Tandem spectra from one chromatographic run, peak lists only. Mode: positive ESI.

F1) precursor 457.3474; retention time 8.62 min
Vs, above 70% of base peak: 457.3463
M, 10-30%: 135.0496, 267.1320
W, below 10%: 121.0609, 135.0843, 140.0808, 143.9086, 145.1033, 152.1771, 158.9728, 163.0742, 170.9942, 175.1470, 213.1905, 214.0650, 229.2089, 304.1107, 304.1454, 313.2714, 319.1924, 320.2587, 343.2795, 350.3091, 355.2262, 367.1678, 372.1707, 378.2699, 411.1967, 417.2816, 441.3076, 446.8412, 455.3356

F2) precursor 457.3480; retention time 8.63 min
Vs, above 70% of base peak: 457.3494
W, below 10%: 121.1004, 129.0651, 159.0029, 164.9301, 173.0566, 173.1351, 176.9114, 181.1671, 185.1297, 208.0068, 211.9964, 213.0368, 220.7978, 228.0578, 241.8160, 247.0183, 254.1264, 260.1700, 267.2620, 301.1266, 303.2240, 319.1783, 340.7540, 355.1814, 358.3240, 373.7332, 391.3404, 399.2090, 400.2979, 410.2301, 411.2856, 432.8921, 433.9266, 453.9752, 455.3612

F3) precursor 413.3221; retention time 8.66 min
Vs, above 70% of base peak: 413.3243
M, 10-30%: 100.0737, 121.1020, 135.0774, 145.0268, 147.1193, 149.0982, 149.1298, 152.1526, 173.1272, 189.0968, 251.1973, 290.1352, 318.0815, 411.2251
W, below 10%: 107.0868, 116.0699, 127.0809, 139.0358, 159.1258, 175.1102, 186.9734, 224.8987, 231.8528, 265.2218, 295.2602, 299.1670, 300.2785, 319.2883, 337.3061, 355.2487, 377.2924, 395.2866, 411.2936

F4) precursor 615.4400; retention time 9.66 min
Vs, above 70% of base peak: 615.4434
M, 10-30%: 133.0860, 167.1018, 175.0337, 190.8968, 203.0649, 206.0872, 221.1669, 226.0745, 239.0908, 247.0961, 291.2465, 307.2221, 311.2889, 322.1965, 331.1713, 335.2535, 348.0504, 348.2989, 363.1562, 389.6547, 408.7533, 456.2773, 525.2171, 537.0594, 544.4694, 567.4014
W, below 10%: 153.0512, 213.0887, 252.8854, 289.2146, 347.7760, 374.1710, 415.7842, 457.2885, 613.1725

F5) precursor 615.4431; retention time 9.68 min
Vs, above 70% of base peak: 615.4468
M, 10-30%: 153.0806, 155.0966, 169.0603, 184.8887, 212.0539, 221.1135, 229.9977, 245.1873, 246.2000, 264.2607, 266.1707, 267.1316, 270.8187, 270.9660, 278.1496, 281.0247, 281.1013, 281.8383, 282.8203, 311.3002, 329.2566, 330.2132, 333.0875, 351.1760, 401.0771, 437.2864, 467.7491, 473.2336, 540.4873, 557.3978, 559.4976, 571.4045, 606.6282, 613.3444
W, below 10%: 594.3918

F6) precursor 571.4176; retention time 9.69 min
Vs, above 70% of base peak: 571.4180
M, 10-30%: 97.1009, 99.0778, 107.9668, 163.0740, 171.9988, 175.0994, 197.1235, 200.8698, 200.9346, 217.0357, 219.1758, 221.0012, 231.1357, 238.1051, 255.1187, 267.9542, 283.2618, 287.1492, 291.2361, 311.0723, 311.1354, 311.2932, 327.1859, 327.2254, 339.3311, 346.7830, 371.1699, 389.3328, 404.3202, 464.2476, 505.3231, 511.2747, 549.3968, 569.5338
W, below 10%: 509.3707

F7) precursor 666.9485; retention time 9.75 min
Vs, above 70% of base peak: 203.1282
S, 30-70%: 65.9845, 87.0440, 145.0871, 157.1233, 176.1320, 193.1168, 197.1180, 200.1204, 229.1424, 233.1814, 255.1590, 257.8279, 258.1613, 261.1718, 277.3016, 287.1811, 316.1981, 319.2113, 335.2498, 342.7599, 345.2227, 417.2499, 429.4448, 460.3029, 466.7996, 475.2727, 587.4193, 651.4722, 653.4728, 663.4559, 664.5060
M, 10-30%: 204.1342, 321.0663, 346.2355, 359.0349

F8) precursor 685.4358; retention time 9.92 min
Vs, above 70% of base peak: 685.4355
M, 10-30%: 80.9485, 101.0603, 184.0761, 190.9022, 197.1571, 203.1301, 256.1645, 683.4455
W, below 10%: 172.0171, 205.1039, 218.0913, 255.1537, 271.1003, 291.2227, 293.2076, 309.1681, 317.1532, 347.7834, 351.1911, 401.2604, 429.3913, 447.1222, 477.3031, 478.3068, 496.2663, 514.3584, 557.3980, 562.0162, 592.3680, 646.6156, 650.3514, 665.4484, 670.3700, 683.3994, 683.5533

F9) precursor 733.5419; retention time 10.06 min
Vs, above 70% of base peak: 733.5357
S, 30-70%: 184.0717
M, 10-30%: 117.1064, 133.0838, 178.0127, 181.0838, 192.1098, 227.0259, 235.1848, 237.1490, 245.0411, 262.0165, 313.1971, 338.1019, 339.3019, 364.1529, 370.7603, 391.1431, 400.7388, 412.1924, 422.2252, 441.1316, 448.2661, 458.5133, 461.3781, 481.3547, 546.8930, 575.5031, 589.4616, 591.5795, 593.3311, 623.0663, 670.9567, 689.4410, 693.4424, 730.5311

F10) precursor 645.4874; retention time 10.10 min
Vs, above 70% of base peak: 645.4860
M, 10-30%: 146.1059, 197.0734, 217.0856, 280.1125, 318.9826, 335.2535, 475.1776
W, below 10%: 80.9432, 149.1224, 205.1039, 269.8744, 283.2586, 313.2113, 316.0710, 335.2114, 337.0868, 338.1899, 339.1593, 359.2234, 363.1335, 387.1827, 399.2164, 401.7385, 415.3547, 419.2489, 441.3323, 449.2560, 458.1689, 476.3092, 515.3780, 573.3928, 575.3699, 609.2901, 625.9081, 643.4797

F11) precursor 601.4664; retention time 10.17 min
Vs, above 70% of base peak: 601.4625
M, 10-30%: 87.0415, 125.0831, 125.1275, 161.1354, 169.9818, 179.1497, 183.0957, 184.8883, 217.0709, 226.9481, 255.1219, 285.8438, 299.1597, 311.2828, 321.1589, 354.7988, 372.2278, 403.1540, 406.2612, 433.3464, 460.3412, 524.0059, 535.3792, 555.3396, 560.5139, 575.2982, 598.4509, 599.3992
W, below 10%: 293.1388, 327.8047, 399.1885, 509.9138, 532.8570, 559.4695, 599.4642

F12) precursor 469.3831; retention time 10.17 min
Vs, above 70% of base peak: 469.3864
S, 30-70%: 184.8860
M, 10-30%: 123.1156, 140.0406, 140.8911, 149.0956, 150.1363, 160.0446, 164.9886, 207.0328, 208.1039, 215.1714, 224.9550, 231.0300, 249.0622, 256.9127, 267.7038, 268.8172, 295.2701, 302.7115, 311.1320, 351.2320, 364.1644, 367.1064, 377.3807, 399.1964, 404.1005, 411.1882, 425.2359, 448.5062, 450.8541, 452.4087, 453.0389, 453.1828, 455.9078, 467.1648

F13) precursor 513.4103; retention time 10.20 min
Vs, above 70% of base peak: 513.4097
W, below 10%: 104.9926, 124.0890, 147.1119, 160.9109, 164.9324, 177.0128, 177.1121, 209.1088, 232.0674, 240.1431, 240.8459, 245.1313, 257.2632, 266.8393, 280.1756, 292.9825, 311.3073, 324.3193, 343.8501, 363.2659, 370.1519, 371.1627, 373.8748, 397.3477, 407.1150, 411.2769, 453.7965, 468.1878, 469.3069, 469.8323, 496.2662, 511.2703, 511.3332, 511.3871, 511.4411

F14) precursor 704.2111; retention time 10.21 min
Vs, above 70% of base peak: 663.4526
M, 10-30%: 371.1050, 551.3174, 607.3901, 701.4050
W, below 10%: 117.0914, 132.0973, 168.0333, 177.1148, 186.9595, 191.1000, 208.8904, 223.0643, 225.0458, 249.1438, 251.1969, 299.0668, 299.0977, 301.0548, 366.3792, 369.0934, 372.1433, 414.2209, 430.0835, 445.1120, 446.1181, 447.1137, 458.7773, 459.2883, 468.4588, 495.2542, 531.2842, 609.7708, 629.0199, 670.4728, 686.4250

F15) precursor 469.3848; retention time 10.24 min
Vs, above 70% of base peak: 469.3836
M, 10-30%: 254.2528
W, below 10%: 109.1038, 111.1188, 123.1167, 133.0885, 151.1537, 162.9066, 163.1071, 177.1334, 179.1764, 180.1516, 184.8861, 186.0692, 191.1716, 207.1817, 227.1998, 243.2770, 244.8515, 249.1471, 285.8171, 286.3007, 299.2492, 305.2833, 332.3734, 338.2557, 347.1388, 359.2498, 383.1956, 385.1671, 393.2495, 427.2727, 427.3467, 452.1383, 454.2500, 467.5560

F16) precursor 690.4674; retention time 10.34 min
Vs, above 70% of base peak: 687.4396
M, 10-30%: 117.0893, 131.0395, 190.9027, 199.1075, 206.1440, 316.2019, 357.1526, 404.8365, 461.4214, 471.3032, 685.4366, 686.4341, 686.5299, 687.0977, 687.2802, 688.4437, 688.5498, 690.4667
W, below 10%: 157.1247, 193.2358, 215.1453, 263.1151, 269.0326, 275.0159, 301.1126, 335.9274, 361.0683, 406.2255, 417.0744, 418.1021, 452.7390, 463.2678, 521.9016, 547.2795, 683.9645

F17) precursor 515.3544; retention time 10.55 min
Vs, above 70% of base peak: 515.3499
M, 10-30%: 89.0598, 132.1020, 142.9586, 149.0204, 165.0882, 175.0495, 178.0447, 193.0810, 199.1719, 207.0186, 224.0735, 239.1093, 256.2600, 274.2812, 274.7818, 279.1154, 283.2652, 284.2699, 287.1360, 359.2272, 359.7323, 367.8001, 400.2816, 401.2725, 403.4217, 413.3801, 427.2663, 434.9827, 447.2906, 461.3913, 472.4084, 489.7519, 493.8207, 513.0881, 513.4164

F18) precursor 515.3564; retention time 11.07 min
Vs, above 70% of base peak: 515.3550
M, 10-30%: 107.0867, 123.0748, 124.0868, 131.9763, 140.0806, 146.9095, 211.0970, 231.0904, 240.9170, 278.1265, 283.2619, 298.1223, 373.1603, 411.4785, 467.2507, 469.3026, 513.4151
W, below 10%: 107.9751, 203.1499, 221.0102, 233.0375, 233.1104, 242.2888, 243.0413, 257.2636, 315.1774, 327.2400, 347.2461, 371.1662, 385.2137, 403.9008, 473.2598, 489.7913, 513.3010, 513.4656

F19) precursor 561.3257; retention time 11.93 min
Vs, above 70% of base peak: 559.3823, 559.5165, 561.3231
S, 30-70%: 515.3267
M, 10-30%: 76.0061, 80.9665, 106.9675, 132.9900, 150.9828, 151.1367, 163.0311, 170.9969, 174.9944, 176.0663, 184.8890, 189.0148, 206.8987, 218.9189, 238.9558, 271.0547, 282.2895, 291.1925, 308.2429, 313.0111, 357.2072, 371.2624, 381.2178, 391.9619, 395.2707, 427.2730, 429.3712, 430.9337, 463.2038, 515.3964, 547.3029, 558.4803

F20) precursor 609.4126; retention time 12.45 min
Vs, above 70% of base peak: 609.4134
S, 30-70%: 282.3152, 607.4021
M, 10-30%: 80.9467, 131.1622, 148.0392, 168.9983, 177.0090, 191.0285, 193.1057, 225.8802, 250.0168, 259.1190, 262.9698, 270.3054, 285.1015, 286.9606, 289.1333, 299.0840, 341.0323, 371.2350, 385.1668, 405.2881, 408.4637, 413.1898, 439.1465, 439.2798, 440.2594, 475.0033, 510.5468, 520.5917, 521.0068, 538.5850, 604.5933, 607.5197, 607.8774

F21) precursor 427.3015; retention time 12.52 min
Vs, above 70% of base peak: 427.3029
M, 10-30%: 86.0965, 90.9854, 101.0704, 104.0072, 105.0701, 107.9647, 127.0763, 140.8983, 162.9948, 176.0715, 179.0807, 186.8890, 193.0037, 193.9355, 195.0944, 219.0524, 231.0543, 239.0817, 242.0415, 310.3088, 311.2823, 313.1446, 318.1808, 362.3385, 365.2238, 365.3416, 367.1715, 368.2082, 371.1473, 371.1721, 372.1897, 382.3984, 388.9293, 425.2454, 425.2861

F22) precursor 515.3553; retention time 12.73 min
Vs, above 70% of base peak: 515.3585
M, 10-30%: 158.9647, 172.9911, 176.0689, 194.9861, 196.1008, 213.0047, 221.1138, 229.1095, 230.9939, 245.1035, 251.0805, 251.1215, 281.0616, 283.2721, 284.2566, 285.0749, 289.9725, 294.9800, 325.8105, 328.9072, 335.7925, 345.1011, 349.0860, 366.9810, 372.1667, 379.1866, 380.0812, 383.1879, 389.2901, 431.2472, 451.2133, 470.3387, 471.3851, 479.2988, 513.4186

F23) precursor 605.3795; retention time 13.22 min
Vs, above 70% of base peak: 537.3943
S, 30-70%: 538.3942
M, 10-30%: 226.9510, 539.3906
W, below 10%: 90.9721, 143.0155, 150.9753, 174.9758, 200.8980, 200.9513, 224.0109, 261.1516, 266.9789, 268.9704, 275.0914, 275.9295, 279.2812, 327.9990, 334.8203, 341.1205, 357.1503, 366.9349, 370.8024, 388.8388, 404.9160, 407.3717, 459.2627, 473.3634, 496.0049, 537.4565, 538.8356, 539.8544, 540.4069, 542.5968, 547.0046, 603.3622

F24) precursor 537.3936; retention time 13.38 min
Vs, above 70% of base peak: 537.3932
M, 10-30%: 128.9407, 147.0106, 153.8515, 207.1186, 224.1597, 239.8413, 284.9203, 368.7726, 370.2323, 404.7961, 441.1567
W, below 10%: 115.0611, 152.9430, 161.9691, 198.9334, 203.0224, 215.9243, 216.9801, 258.0162, 317.0717, 320.8206, 321.9253, 343.7211, 349.8438, 351.8171, 354.7875, 369.2308, 404.2643, 414.0025, 443.8161, 480.2302, 485.0471, 504.8496, 510.0484, 520.0318

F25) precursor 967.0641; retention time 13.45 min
Vs, above 70% of base peak: 922.0173
M, 10-30%: 83.0708, 273.9583, 322.0392, 352.9326, 445.1233, 470.3060, 502.9751, 548.0554, 568.3813, 582.6588, 637.8647, 706.2098, 742.7723, 752.6323, 768.7288, 807.0417, 855.0641, 866.2200, 870.4257, 887.6467, 920.5671, 922.1854, 923.0087, 923.0709, 925.9064, 962.9490
W, below 10%: 163.0485, 214.7952, 222.0455, 391.0957, 443.0121, 602.3466, 747.6072, 860.1753, 933.8229

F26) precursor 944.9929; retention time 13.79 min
Vs, above 70% of base peak: 944.9932
S, 30-70%: 195.0830, 921.9993, 938.7376
M, 10-30%: 149.0663, 161.9159, 187.0056, 205.2261, 209.9719, 214.1373, 226.1221, 295.0581, 298.8741, 315.3077, 342.8812, 356.9135, 415.0585, 463.8748, 521.0065, 540.9124, 616.3311, 650.7362, 664.6328, 684.4730, 737.3917, 747.6725, 754.0128, 759.6838, 771.7411, 784.1549, 807.2451, 822.7316, 830.5902, 871.6226, 890.8359, 923.0574

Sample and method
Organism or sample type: Mus musculus
Acquired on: maXis
Preparation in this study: Tissue and swab extracts in ethanol-water (9:1) or methanol-water (1:1) with sulfa drug internal standards; reverse phase C18 LC-MS, ESI positive, maXis impact HD QTOF.
Genotype: germ free
Sex: female
Extract: ethanol-water (9:1)
Method: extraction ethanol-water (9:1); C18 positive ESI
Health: healthy
Title: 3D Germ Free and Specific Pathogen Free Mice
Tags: mouse
